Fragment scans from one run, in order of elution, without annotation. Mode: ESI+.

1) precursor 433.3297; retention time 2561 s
85.0491	130
123.1460	14
127.0254	400
141.0346	376
148.9913	396
167.0662	23
197.1849	10
208.0620	24
208.9605	34
209.8583	12
210.9347	86
275.0602	999
287.8448	35
289.0592	949
293.1805	175
303.0930	13
307.1382	173
318.9353	111
320.9796	969
321.9432	78
322.8979	776
323.9032	21
332.2630	11
349.1896	14
350.1591	75
351.2902	13
377.1807	15
383.3504	22
387.2918	13
397.4025	18
415.3771	124
416.2699	181

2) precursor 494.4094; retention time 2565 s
136.9490	51
141.1099	17
158.0164	20
196.2080	33
245.1295	50
249.9975	49
256.1240	24
273.0962	36
302.1421	42
308.2004	28
317.3571	21
341.2713	11
342.9698	11
346.2800	24
347.2252	38
354.1262	66
359.2193	17
363.3416	10
364.2846	27
375.2961	22
397.4661	20
408.7880	20
416.9565	13
423.2224	81
433.5039	34
439.2271	44
448.2591	347
449.3919	999
450.6834	77
458.1388	23
459.8133	58
463.8806	14
475.4717	18
476.4306	108
477.1603	40

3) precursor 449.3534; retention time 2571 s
135.0944	37
141.0669	580
142.0887	432
143.1522	114
149.0813	40
151.0976	41
157.1075	41
165.1752	40
167.0392	44
167.9627	60
249.3103	36
275.2950	41
289.0808	138
290.1880	484
291.2065	319
292.3128	37
293.2442	40
307.2318	190
308.2667	551
309.1564	736
323.2719	36
351.0601	37
359.8563	59
363.6584	34
365.1253	38
375.3944	54
389.2942	59
391.3276	70
393.2709	46
407.2799	38
413.4597	95
420.2633	42
431.4258	999
432.1806	128
432.9779	43
436.9907	53

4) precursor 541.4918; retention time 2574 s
178.0972	25
191.2062	39
201.1525	98
211.1179	30
217.1278	24
261.1013	27
311.3398	53
353.2328	47
355.2370	44
374.4116	34
385.2711	50
401.1575	28
409.4096	28
439.3539	31
451.6926	28
454.3826	32
455.9469	36
458.3351	117
464.8492	39
467.2663	36
478.4807	54
479.2174	36
481.4017	104
483.4359	37
487.4338	39
490.4646	24
495.4759	43
496.3979	216
505.4849	51
506.2478	34
513.4774	42
514.5941	47
523.4114	493
524.4236	999
525.2635	46
535.2717	61

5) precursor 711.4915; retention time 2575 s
97.1010	46
103.9449	39
119.0852	293
124.0107	41
155.0105	82
250.2512	126
251.2543	98
262.2523	858
263.2558	999
264.2581	358
281.2661	100
284.8495	41
364.7198	42
460.7205	48
570.2126	44
672.6935	46

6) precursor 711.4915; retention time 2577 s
237.0705	67
251.2821	66
262.1720	366
263.1582	466
264.2039	453
303.3118	67
325.3737	91
372.1075	74
393.2021	113
419.1754	65
442.4396	66
467.0001	133
505.2225	132
512.4138	56
528.6333	184
529.6432	379
530.5604	999
531.5613	330
532.5483	191
547.8051	252
548.6414	632
551.4061	120
575.6055	90
586.7495	59
587.5463	81
591.5910	121
613.6587	435
626.1644	155
645.2548	59
648.6809	127
651.6080	58
652.7628	61
692.6866	91
693.6061	388
694.5226	709
702.4628	102

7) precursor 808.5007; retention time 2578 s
91.0542	33
93.0700	30
95.0857	36
105.0696	16
107.0853	16
109.1004	26
115.8532	10
117.0697	18
119.0852	28
124.9999	21
131.0857	23
133.1008	22
135.1153	14
145.1014	29
162.0761	11
171.1170	18
184.0730	999
185.0766	25
186.0775	16
230.1477	11
239.2337	21
251.0952	12
311.2404	13
313.2736	87
326.2682	17
342.9868	12
371.1766	22
385.2709	22
398.2769	14
438.1758	12
623.5020	166
710.5295	25
808.5088	126

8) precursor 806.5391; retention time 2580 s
109.0646	21
152.0056	16
184.0730	999
185.0769	25
207.9979	16
219.1743	14
241.1559	11
341.3034	18
370.1726	98
588.3397	105
647.5010	24
665.5127	156
719.4525	15

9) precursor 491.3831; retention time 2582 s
111.1380	33
141.0367	61
217.0840	24
234.9765	35
267.1913	29
270.1688	59
273.0836	28
281.1434	33
294.3260	27
342.3091	45
387.9191	26
403.1327	146
406.0596	18
427.3228	155
435.1252	32
450.1052	75
453.4195	119
462.3623	96
473.4120	999
474.4270	126

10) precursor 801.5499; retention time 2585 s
443.8705	160
470.6837	148
472.4442	355
485.3426	109
520.2803	152
595.3783	159
626.8977	91
660.6079	292
726.2650	264
728.5476	91
742.1118	364
761.8280	999
765.5488	119
783.6395	351
784.5596	600

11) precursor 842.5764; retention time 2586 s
184.0558	81
208.9261	51
219.1535	34
219.8767	30
304.3380	65
463.2799	130
486.2885	64
506.3970	59
510.2125	80
524.4508	209
549.9514	40
606.5010	82
622.4075	999
623.3876	82
626.5529	68
630.5377	25
635.6483	60
648.8602	69
657.6218	155
662.6360	569
674.7712	44
678.5463	39
700.6206	25
701.4141	54
702.5530	33
755.4835	105
760.7126	49
768.6525	56
772.6312	26
782.5056	31
784.8451	40
799.0469	37
806.6958	131
810.5157	34
824.6437	599
825.9102	71

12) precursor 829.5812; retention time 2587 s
183.9431	113
203.0931	112
219.0609	999
393.2428	15
448.2110	16
503.1030	19
525.0536	30
560.3221	21
573.3369	14
586.3018	12
622.8022	15
626.8782	25
644.5773	33
646.5258	21
649.4315	13
662.7665	13
668.6005	12
672.1848	15
687.6146	40
688.6174	65
705.5300	45
706.5106	22
718.4828	13
721.4774	18
731.6823	24
742.2998	119
748.9202	21
766.3136	31
769.3927	25
770.4797	72
773.4119	30
784.4738	63
786.6328	82
802.0509	21
811.5219	71
812.6310	58

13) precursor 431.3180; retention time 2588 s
170.0785	92
206.0434	202
208.9041	25
210.9395	14
226.2325	28
292.2960	41
318.8951	106
320.8839	234
343.1331	12
348.2257	567
413.3437	18
414.2880	999
415.3228	66

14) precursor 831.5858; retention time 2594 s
95.0849	15
105.0703	12
109.1014	12
110.0211	50
117.0691	10
119.0856	10
120.9659	205
131.0856	13
164.0091	12
184.0733	23
207.9975	999
209.0013	72
219.1735	137
220.1772	100
221.1802	17
283.0182	32
313.2747	13
382.4088	11
415.2231	16
416.2235	14
623.4902	14
624.5062	184
645.4787	21
646.4871	314
664.4952	24
672.5023	53

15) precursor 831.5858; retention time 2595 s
184.9146	10
207.9195	151
208.7852	10
219.1119	56
221.1575	14
282.9757	33
403.2524	12
429.1657	11
500.1713	32
503.3520	15
548.3677	11
549.3525	12
602.6917	13
623.6375	32
624.5825	264
645.5445	75
646.4795	999
647.5593	24
651.6296	10
664.4940	45
665.1267	14
690.8058	17
708.6812	23
733.5663	252
743.5930	38
744.5654	553
749.7491	13
770.6866	31
813.5936	249
814.6879	21

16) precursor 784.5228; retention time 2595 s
105.0965	44
136.8986	44
143.9677	48
163.1113	87
184.0728	999
203.1426	133
219.1732	450
220.1770	269
260.1625	120
346.1750	105
347.1795	74
422.2690	45
498.5748	53
551.3331	55
566.9682	57
686.4304	181
777.8394	48

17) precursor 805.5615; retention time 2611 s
219.2140	15
241.1088	76
370.1548	571
588.3431	999

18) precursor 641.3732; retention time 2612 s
178.1011	95
194.9678	275
206.8542	83
212.1768	56
283.3094	63
336.0690	42
344.2199	57
363.2130	43
365.3239	432
375.2210	48
383.1737	119
435.1320	91
436.3217	70
438.4987	69
439.3659	127
442.0103	44
447.8654	76
453.3730	68
469.2453	52
489.4654	63
495.5521	98
497.3989	91
506.4566	49
525.4399	43
528.4182	74
558.4006	192
559.1215	46
564.7213	50
565.4714	61
578.4680	192
581.4202	67
605.4896	40
606.8186	62
609.4280	59
623.4482	999
624.3812	616

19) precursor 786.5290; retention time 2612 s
112.0388	44
126.0234	40
130.0963	35
153.1848	36
154.8177	36
164.0082	48
184.0730	999
185.0764	57
220.1770	95
375.4473	38
381.0352	35
392.6522	31
437.1973	84
492.1609	47
518.3960	37
623.5062	54
627.4853	49
633.1360	39
645.4834	225
688.4236	165
743.4512	45

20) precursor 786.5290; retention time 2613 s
172.1979	76
184.0550	395
257.0869	81
292.8973	251
437.2345	637
509.1705	92
531.2596	379
645.4806	452
662.6610	99
663.6923	386
684.4343	655
688.4736	279
701.9491	125
726.7316	222
768.6584	999

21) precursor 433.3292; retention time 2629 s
111.0324	107
127.0719	93
133.0812	280
141.1593	404
208.8913	82
210.9653	61
224.0842	56
319.9704	290
321.0496	939
321.8428	259
322.9972	999
323.9647	431
344.8566	166
397.3057	27
415.3111	420
416.3529	694
425.2817	261

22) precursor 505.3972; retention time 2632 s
221.2105	19
247.0544	27
263.2437	26
277.2230	102
283.1791	21
308.1936	30
309.2439	36
325.1794	25
333.2233	40
355.1308	44
396.1881	22
413.8441	52
417.1989	33
429.3393	36
442.2409	58
460.5136	13
469.2468	43
487.4041	999
496.9609	51

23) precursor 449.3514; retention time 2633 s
95.1144	16
109.0854	17
126.9828	19
133.1194	19
137.0885	25
141.0874	753
142.1148	468
143.1256	146
149.0107	42
150.0605	27
151.1557	21
189.2382	22
205.2109	42
207.1713	30
219.2262	17
238.8978	22
259.1991	16
287.2706	24
289.0807	406
290.1732	623
291.1713	999
293.3628	24
307.2150	37
308.2134	242
309.2376	261
313.2942	34
375.3112	21
386.0164	20
389.2646	16
391.4573	51
393.2560	36
403.3831	29
404.3065	23
413.3595	17
431.3992	183
432.3110	55

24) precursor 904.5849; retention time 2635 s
269.0200	25
286.8791	850
287.9804	139
313.2385	15
485.2495	13
599.5021	999
600.3909	37
640.5989	42
647.2698	38
648.4414	33
719.6320	22
742.5295	20
817.4866	14
859.3271	20
886.5038	42

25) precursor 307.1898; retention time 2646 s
85.1117	23
113.1079	92
149.0099	999
166.9876	456
251.0085	187
289.1389	391

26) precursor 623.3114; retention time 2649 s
131.0689	100
141.0809	71
145.0185	84
153.0973	47
157.1399	75
159.1169	158
161.1486	51
165.1502	47
169.1313	134
171.0209	75
173.1277	49
181.0782	94
183.1723	68
185.1062	133
195.0597	72
197.1465	103
199.1542	94
201.2168	101
223.1771	66
225.2507	109
227.1903	49
229.0398	45
231.1347	68
237.2180	60
239.2343	72
253.1195	44
291.1753	48
293.2980	53
307.3072	45
311.2607	62
313.2528	999
367.2632	227
435.2971	46
511.3415	44
531.7731	46
567.4625	138

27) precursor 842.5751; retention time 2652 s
191.0728	106
245.1425	56
265.9211	116
287.3196	105
313.2958	280
386.3019	113
401.2181	75
449.3662	78
537.5274	78
538.3011	138
555.4198	84
558.2930	77
577.6041	55
582.1676	52
599.7406	54
604.3033	170
623.4323	86
624.5579	356
625.4454	545
655.7301	170
656.6703	109
657.7538	181
659.5638	53
662.4590	173
697.4630	57
700.9771	114
707.4773	78
744.4661	178
762.6270	84
781.7743	181
797.4846	192
801.1492	65
806.6788	61
810.8204	80
824.6973	999
825.4082	93

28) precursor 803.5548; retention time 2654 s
184.0400	170
200.9266	210
219.2204	90
220.1740	153
269.1462	45
451.1721	338
493.2985	326
618.3880	368
619.5299	167
639.5303	131
644.7623	316
649.6046	89
688.6323	180
718.5931	72
729.2253	154
729.9867	159
745.7908	152
760.5088	231
785.5179	999
786.5529	830

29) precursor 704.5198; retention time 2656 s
183.9491	999
185.0053	95
186.1040	17
234.0249	13
239.0448	21
342.9586	21
391.4156	11
393.0515	22
435.3724	11
446.4736	19
449.3935	19
494.5585	20
500.3137	21
559.5588	33
575.2180	21
579.5824	12
589.5639	17
670.3718	20

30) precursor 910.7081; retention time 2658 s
284.2274	114
373.3653	117
503.3024	91
518.4493	101
526.3323	98
534.1168	177
551.1161	142
559.4905	91
572.3773	113
573.3464	86
588.3168	90
639.5546	92
648.7303	124
650.7032	393
651.9236	92
652.6612	98
673.5825	90
688.4126	87
715.5555	131
723.4584	115
724.5955	309
725.6665	999
811.0406	168
822.6844	74
823.6573	145
825.6135	97
826.6375	150
830.8256	158
851.1002	176
852.4872	197
862.7379	155
884.5850	111
891.4943	113
892.7263	398
893.7894	108
904.2517	111

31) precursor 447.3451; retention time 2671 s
85.0915	111
99.1281	118
141.0826	620
149.0085	31
289.0778	999
307.1842	282

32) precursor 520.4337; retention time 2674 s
121.0756	69
133.1705	49
149.0074	53
184.0732	128
206.0575	58
236.1010	50
255.2072	68
283.3038	98
295.2548	111
297.0054	90
310.2207	153
325.2050	102
328.2388	65
348.2889	59
371.4434	122
372.2506	100
377.3063	91
397.2979	59
421.2790	84
436.3625	94
446.3000	154
447.9137	143
453.4497	78
460.2684	136
461.2151	50
473.4357	91
475.4194	207
476.8570	98
488.3722	88
489.1457	58
490.6711	81
496.3610	88
497.7609	112
502.5616	899
503.3922	999
504.1167	116

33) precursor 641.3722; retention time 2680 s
173.1098	603
191.0677	723
205.0973	301
332.1111	980
341.2430	529
350.1768	999
388.1633	321
395.3787	933
439.4663	388
462.4261	465
580.8075	202
595.4069	835

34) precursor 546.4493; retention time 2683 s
227.0368	60
247.1592	48
262.3176	75
264.2189	194
276.1525	51
282.2313	222
289.1584	78
293.1761	71
295.1580	62
309.1201	74
340.0257	63
345.0590	142
353.4328	62
357.1613	59
404.4064	91
406.4204	70
413.4142	70
415.2707	64
420.2115	57
426.2953	87
432.4302	97
441.2022	47
447.4737	111
455.3135	52
469.5660	135
486.0132	83
489.0998	134
501.4561	54
510.2689	132
514.4473	61
516.6622	114
521.9435	119
526.5181	74
527.6157	72
528.4915	999
529.4285	853

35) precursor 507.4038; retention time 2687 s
103.8572	330
106.9657	346
109.1006	496
110.9252	392
243.0169	999
271.0456	786
346.9240	386
408.2011	355
489.4789	440

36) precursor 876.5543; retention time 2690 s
437.3105	102
464.1291	142
491.9601	181
519.7048	390
549.2233	96
596.5082	183
618.4211	133
645.1755	57
681.6365	138
691.5231	95
701.3173	271
788.6588	330
789.6366	999
790.3967	215
792.8143	206
816.6550	250
857.0741	162

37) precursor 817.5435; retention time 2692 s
104.0720	39
134.8473	36
163.1105	59
184.0734	120
195.0013	125
207.9283	39
219.1737	999
220.7488	42
345.8744	41
373.3795	35
405.7852	37
447.3353	65
506.5253	44
545.2002	37
553.1631	36
563.1928	41
650.1469	39

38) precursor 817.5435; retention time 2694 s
477.2879	486
558.2134	680
628.3983	999
679.6176	671
758.7097	713
783.8442	192
800.8176	323

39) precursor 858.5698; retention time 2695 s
91.0542	22
110.0211	44
120.9658	197
122.9343	16
133.0473	15
184.0733	58
207.9976	999
208.8271	13
209.0012	72
210.0018	52
241.8189	13
283.0170	20
362.1965	15
381.8742	14
543.1168	13
650.5266	19
651.5272	148
672.5040	29
673.5087	310
771.4885	27
775.2786	33
814.4942	12
841.3151	28

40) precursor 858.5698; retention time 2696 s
311.3882	62
314.3400	37
509.3309	51
576.6807	69
618.2380	42
651.9803	250
671.4655	93
673.6256	999
674.3092	128
754.5874	65
760.7568	219
770.5459	120
771.5869	290
772.7506	169
775.4141	144
798.7909	118
841.4061	343
853.5668	67

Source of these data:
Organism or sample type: Mus musculus
MS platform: LTQ Orbitrap Velos
Run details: extract: MPLEx chloroform/methanol, lipid phase; time: 4 days; strain: C57BL/6J; material: brain cortex; method: LC-MS/MS lipidomics, positive mode, C18 150 mm; treatment: wild-type West Nile virus
Data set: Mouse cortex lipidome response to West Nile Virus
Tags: omics, lipidomics, WNV
